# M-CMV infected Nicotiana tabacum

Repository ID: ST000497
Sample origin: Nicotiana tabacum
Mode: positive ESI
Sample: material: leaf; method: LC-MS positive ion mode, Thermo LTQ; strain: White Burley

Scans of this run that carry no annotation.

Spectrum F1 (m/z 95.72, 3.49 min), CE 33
<peaks>
94.93 → 1000
95.89 → 957
</peaks>

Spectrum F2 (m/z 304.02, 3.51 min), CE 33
<peaks>
111.07 → 23
199.06 → 193
268.05 → 12
269.09 → 14
271.10 → 39
272.19 → 18
285.38 → 59
286.76 → 1000
</peaks>

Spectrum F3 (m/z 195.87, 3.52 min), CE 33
<peaks>
163.00 → 162
163.94 → 1000
177.05 → 47
178.07 → 41
179.10 → 27
181.77 → 51
</peaks>

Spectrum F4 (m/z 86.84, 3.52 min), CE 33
<peaks>
68.99 → 11
86.97 → 1000
</peaks>

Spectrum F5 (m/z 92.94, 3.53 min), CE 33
<peaks>
61.04 → 10
74.92 → 3
92.81 → 1000
</peaks>

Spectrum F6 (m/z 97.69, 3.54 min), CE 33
<peaks>
54.87 → 17
68.84 → 25
69.89 → 5
70.99 → 2
78.90 → 2
97.83 → 1000
</peaks>

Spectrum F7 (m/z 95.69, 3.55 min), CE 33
<peaks>
94.90 → 916
95.90 → 1000
</peaks>

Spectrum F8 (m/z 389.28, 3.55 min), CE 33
<peaks>
269.25 → 10
313.21 → 1000
314.29 → 268
324.24 → 40
325.31 → 419
326.29 → 202
342.28 → 29
343.28 → 153
344.24 → 73
370.26 → 66
371.31 → 726
372.33 → 346
</peaks>

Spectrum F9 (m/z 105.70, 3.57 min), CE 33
<peaks>
58.96 → 10
60.03 → 20
72.81 → 28
77.00 → 16
87.02 → 29
87.89 → 71
88.98 → 38
105.98 → 1000
</peaks>

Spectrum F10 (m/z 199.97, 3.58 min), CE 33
<peaks>
110.97 → 11
181.23 → 53
182.07 → 1000
</peaks>

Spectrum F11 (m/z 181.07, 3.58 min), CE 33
<peaks>
132.28 → 26
132.92 → 521
133.96 → 1000
134.95 → 330
135.91 → 25
160.93 → 22
161.89 → 31
163.09 → 15
</peaks>

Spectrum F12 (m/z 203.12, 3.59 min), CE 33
<peaks>
155.97 → 26
157.84 → 11
159.07 → 1000
160.18 → 98
168.11 → 30
183.93 → 52
185.09 → 275
</peaks>

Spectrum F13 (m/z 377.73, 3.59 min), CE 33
<peaks>
150.13 → 215
150.97 → 91
196.03 → 83
226.11 → 197
227.15 → 211
242.09 → 124
243.20 → 92
298.53 → 117
313.27 → 154
314.34 → 208
331.26 → 163
333.31 → 589
334.35 → 339
342.55 → 90
343.43 → 206
344.44 → 228
345.53 → 193
346.37 → 213
349.60 → 238
358.42 → 330
359.28 → 1000
360.30 → 431
</peaks>

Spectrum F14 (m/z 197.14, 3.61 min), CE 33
<peaks>
80.77 → 27
97.04 → 45
100.15 → 19
105.12 → 22
134.15 → 16
134.98 → 49
136.01 → 41
137.16 → 61
150.20 → 75
150.80 → 14
152.12 → 46
154.08 → 33
154.90 → 53
163.11 → 741
163.96 → 1000
165.12 → 374
165.99 → 112
168.12 → 81
169.05 → 54
178.10 → 199
179.24 → 261
180.18 → 387
</peaks>

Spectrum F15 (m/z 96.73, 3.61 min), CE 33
<peaks>
68.80 → 14
96.96 → 1000
</peaks>

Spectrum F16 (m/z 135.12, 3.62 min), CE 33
<peaks>
88.94 → 39
134.96 → 1000
</peaks>

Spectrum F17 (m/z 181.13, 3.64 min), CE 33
<peaks>
132.05 → 44
133.00 → 635
134.05 → 1000
135.08 → 247
136.08 → 20
161.00 → 25
161.94 → 38
163.00 → 38
179.11 → 11
</peaks>

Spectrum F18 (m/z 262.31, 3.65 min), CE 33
<peaks>
102.02 → 12
200.23 → 1000
201.12 → 139
244.26 → 117
245.13 → 22
</peaks>

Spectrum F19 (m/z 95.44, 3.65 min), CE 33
<peaks>
94.91 → 1000
95.92 → 942
</peaks>

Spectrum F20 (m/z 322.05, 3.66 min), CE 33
<peaks>
305.21 → 1000
</peaks>

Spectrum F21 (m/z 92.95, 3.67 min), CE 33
<peaks>
91.99 → 434
93.04 → 1000
</peaks>

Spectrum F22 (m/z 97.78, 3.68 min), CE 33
<peaks>
54.91 → 23
68.86 → 43
97.93 → 1000
</peaks>

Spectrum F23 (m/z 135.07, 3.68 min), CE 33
<peaks>
88.97 → 355
102.96 → 5
106.97 → 13
116.92 → 8
135.03 → 1000
</peaks>

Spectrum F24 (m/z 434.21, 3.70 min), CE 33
<peaks>
161.11 → 33
201.07 → 1000
203.24 → 126
218.45 → 44
219.11 → 396
237.17 → 14
323.24 → 18
345.29 → 27
363.31 → 35
376.40 → 38
377.42 → 16
380.01 → 31
381.05 → 742
395.97 → 14
397.18 → 26
398.04 → 131
399.10 → 681
401.33 → 21
402.46 → 39
415.52 → 81
416.25 → 624
417.28 → 31
</peaks>

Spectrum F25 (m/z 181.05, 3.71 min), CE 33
<peaks>
132.86 → 660
133.90 → 1000
135.00 → 230
148.84 → 31
160.91 → 23
161.98 → 37
162.90 → 106
164.02 → 15
</peaks>

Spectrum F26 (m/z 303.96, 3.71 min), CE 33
<peaks>
110.93 → 17
134.98 → 11
172.15 → 24
199.09 → 191
200.12 → 526
218.22 → 106
228.16 → 18
257.18 → 12
271.09 → 19
271.99 → 13
285.38 → 112
286.76 → 1000
</peaks>

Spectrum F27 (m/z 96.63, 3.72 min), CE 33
<peaks>
69.00 → 8
96.92 → 1000
</peaks>

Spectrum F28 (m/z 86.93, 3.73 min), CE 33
<peaks>
68.97 → 6
86.88 → 1000
</peaks>

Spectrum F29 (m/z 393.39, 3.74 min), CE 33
<peaks>
148.97 → 1000
150.00 → 521
167.10 → 248
167.96 → 103
185.04 → 479
201.21 → 214
203.17 → 470
212.90 → 171
215.19 → 172
231.20 → 660
260.39 → 112
261.24 → 514
273.24 → 271
279.33 → 310
280.16 → 173
303.12 → 173
333.35 → 247
359.39 → 108
360.30 → 98
374.41 → 249
375.15 → 113
375.85 → 413
</peaks>

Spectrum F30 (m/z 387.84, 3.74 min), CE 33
<peaks>
181.19 → 202
213.08 → 347
281.36 → 191
305.24 → 189
306.86 → 175
323.10 → 368
328.37 → 200
335.17 → 281
341.25 → 437
342.25 → 342
347.94 → 232
350.09 → 169
352.36 → 169
355.08 → 529
356.34 → 482
361.07 → 247
365.18 → 365
366.96 → 307
368.03 → 239
369.48 → 543
370.60 → 1000
371.41 → 682
</peaks>

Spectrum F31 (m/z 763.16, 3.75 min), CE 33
<peaks>
391.43 → 10
393.33 → 1000
</peaks>

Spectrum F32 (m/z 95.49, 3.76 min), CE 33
<peaks>
66.97 → 1000
</peaks>

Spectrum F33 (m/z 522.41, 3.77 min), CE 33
<peaks>
164.08 → 28
192.06 → 158
193.02 → 52
226.23 → 22
227.27 → 57
255.18 → 25
311.22 → 30
313.23 → 39
324.35 → 40
325.38 → 36
328.46 → 125
329.36 → 1000
330.33 → 180
331.30 → 70
430.31 → 22
457.40 → 36
458.37 → 31
459.35 → 23
502.56 → 26
503.32 → 186
504.38 → 438
505.41 → 241
</peaks>

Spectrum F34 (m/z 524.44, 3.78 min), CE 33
<peaks>
192.10 → 92
193.02 → 128
194.13 → 38
227.20 → 36
228.23 → 24
311.29 → 24
312.29 → 25
313.32 → 33
314.45 → 39
325.27 → 42
326.33 → 35
329.28 → 1000
330.22 → 687
331.21 → 159
332.27 → 68
458.43 → 44
459.44 → 57
460.52 → 25
504.44 → 307
505.49 → 672
506.45 → 234
507.56 → 50
</peaks>

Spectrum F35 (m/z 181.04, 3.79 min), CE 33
<peaks>
132.11 → 36
133.03 → 681
134.02 → 1000
135.09 → 173
148.89 → 41
152.13 → 13
161.15 → 18
162.17 → 67
162.98 → 165
163.98 → 23
</peaks>

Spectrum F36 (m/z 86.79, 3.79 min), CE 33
<peaks>
85.90 → 739
86.94 → 1000
</peaks>

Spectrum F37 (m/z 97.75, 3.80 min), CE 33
<peaks>
54.94 → 15
68.97 → 45
69.90 → 10
94.87 → 8
97.93 → 1000
</peaks>

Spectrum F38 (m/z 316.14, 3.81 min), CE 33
<peaks>
212.16 → 15
245.21 → 23
260.21 → 13
269.22 → 13
270.14 → 11
271.16 → 27
283.12 → 14
287.24 → 14
297.33 → 42
298.94 → 1000
</peaks>

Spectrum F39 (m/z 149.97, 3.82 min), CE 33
<peaks>
116.91 → 8
121.04 → 6
121.99 → 45
122.95 → 58
130.00 → 30
131.07 → 166
132.02 → 217
133.08 → 39
147.98 → 12
149.98 → 1000
</peaks>

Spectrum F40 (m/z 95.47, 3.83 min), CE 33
<peaks>
66.97 → 1000
</peaks>

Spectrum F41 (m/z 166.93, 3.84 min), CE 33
<peaks>
80.91 → 14
93.04 → 18
106.99 → 37
111.07 → 23
119.99 → 167
120.97 → 228
123.09 → 31
124.00 → 17
124.91 → 14
131.01 → 14
134.84 → 1000
135.95 → 19
137.22 → 13
138.08 → 83
139.03 → 52
147.87 → 107
148.99 → 339
149.95 → 574
152.33 → 10
152.96 → 100
167.05 → 41
</peaks>

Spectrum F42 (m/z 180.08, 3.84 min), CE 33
<peaks>
131.96 → 37
133.07 → 167
133.97 → 106
135.00 → 18
151.17 → 16
161.01 → 28
162.93 → 1000
</peaks>

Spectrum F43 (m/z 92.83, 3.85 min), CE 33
<peaks>
91.89 → 499
92.92 → 1000
</peaks>

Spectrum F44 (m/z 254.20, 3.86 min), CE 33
<peaks>
149.04 → 31
235.18 → 11
236.89 → 1000
</peaks>

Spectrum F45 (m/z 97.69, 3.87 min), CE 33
<peaks>
68.91 → 17
97.89 → 1000
</peaks>

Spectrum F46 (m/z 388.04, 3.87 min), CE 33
<peaks>
133.17 → 27
148.91 → 17
173.05 → 33
191.18 → 1000
209.02 → 120
225.05 → 13
261.11 → 13
314.85 → 12
325.44 → 13
341.21 → 23
343.13 → 26
351.29 → 42
352.42 → 25
353.30 → 14
355.35 → 147
356.43 → 64
357.37 → 11
369.35 → 94
370.36 → 147
371.01 → 466
373.18 → 17
377.98 → 13
</peaks>

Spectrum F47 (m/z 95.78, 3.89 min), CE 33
<peaks>
94.93 → 843
95.95 → 1000
</peaks>

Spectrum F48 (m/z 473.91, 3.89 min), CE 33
<peaks>
280.08 → 94
297.28 → 481
299.34 → 125
311.34 → 196
313.42 → 115
328.13 → 117
391.50 → 95
406.69 → 78
411.72 → 119
412.37 → 1000
413.44 → 420
414.51 → 151
415.32 → 97
427.12 → 95
428.67 → 129
429.47 → 77
454.52 → 92
455.40 → 260
456.44 → 206
457.52 → 596
458.51 → 238
464.55 → 124
</peaks>

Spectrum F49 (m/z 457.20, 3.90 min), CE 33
<peaks>
133.11 → 64
137.08 → 15
173.11 → 14
191.10 → 498
209.04 → 226
231.03 → 10
335.30 → 20
337.12 → 11
377.30 → 14
395.16 → 18
403.22 → 60
421.04 → 263
439.04 → 1000
</peaks>

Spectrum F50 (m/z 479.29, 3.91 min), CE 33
<peaks>
231.18 → 18
271.21 → 21
289.14 → 108
375.35 → 14
393.32 → 85
394.49 → 19
417.36 → 28
435.39 → 1000
436.43 → 215
</peaks>

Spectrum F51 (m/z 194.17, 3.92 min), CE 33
<peaks>
138.13 → 12
161.96 → 12
165.22 → 59
165.97 → 1000
166.99 → 170
</peaks>

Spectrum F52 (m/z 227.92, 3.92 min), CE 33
<peaks>
209.18 → 22
211.03 → 1000
</peaks>

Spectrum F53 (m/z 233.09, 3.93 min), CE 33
<peaks>
121.00 → 20
146.04 → 25
149.97 → 33
155.14 → 25
169.05 → 30
171.05 → 29
173.11 → 36
180.21 → 25
185.77 → 17
187.08 → 68
188.69 → 40
189.97 → 20
195.86 → 35
196.99 → 221
198.15 → 278
200.05 → 68
200.99 → 95
204.78 → 31
213.90 → 215
215.02 → 1000
215.99 → 156
217.36 → 19
</peaks>

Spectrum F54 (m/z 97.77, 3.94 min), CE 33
<peaks>
54.78 → 22
68.89 → 29
97.90 → 1000
</peaks>

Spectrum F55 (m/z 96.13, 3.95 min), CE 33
<peaks>
94.99 → 758
95.80 → 1000
</peaks>

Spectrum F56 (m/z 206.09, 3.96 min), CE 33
<peaks>
169.88 → 29
171.13 → 19
187.16 → 78
188.97 → 1000
</peaks>

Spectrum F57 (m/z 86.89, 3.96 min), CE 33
<peaks>
69.00 → 9
87.03 → 1000
</peaks>

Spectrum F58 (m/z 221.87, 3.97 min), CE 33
<peaks>
91.02 → 121
146.99 → 103
148.99 → 116
150.86 → 178
161.07 → 234
161.92 → 111
163.14 → 138
165.13 → 249
175.08 → 205
176.11 → 164
177.13 → 98
177.95 → 326
185.12 → 166
189.10 → 479
190.07 → 349
193.07 → 248
194.15 → 250
202.99 → 1000
204.06 → 930
205.07 → 516
207.16 → 152
207.94 → 102
</peaks>

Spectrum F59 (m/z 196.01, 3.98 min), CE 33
<peaks>
150.00 → 1000
163.08 → 54
163.94 → 247
177.07 → 10
</peaks>

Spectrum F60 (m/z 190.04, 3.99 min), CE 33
<peaks>
155.06 → 45
172.97 → 1000
</peaks>

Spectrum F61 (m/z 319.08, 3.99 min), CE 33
<peaks>
151.10 → 147
167.02 → 104
213.09 → 89
226.37 → 188
241.14 → 118
246.60 → 147
256.47 → 86
258.00 → 99
259.28 → 95
260.53 → 130
261.38 → 92
271.99 → 126
273.20 → 222
280.18 → 190
283.10 → 114
286.13 → 263
287.18 → 265
290.10 → 127
299.68 → 281
300.48 → 950
301.21 → 1000
303.63 → 87
</peaks>

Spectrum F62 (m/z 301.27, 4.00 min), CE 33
<peaks>
132.94 → 872
133.99 → 1000
135.02 → 21
270.24 → 45
271.26 → 95
283.18 → 13
</peaks>

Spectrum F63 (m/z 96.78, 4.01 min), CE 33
<peaks>
68.94 → 11
96.94 → 1000
</peaks>
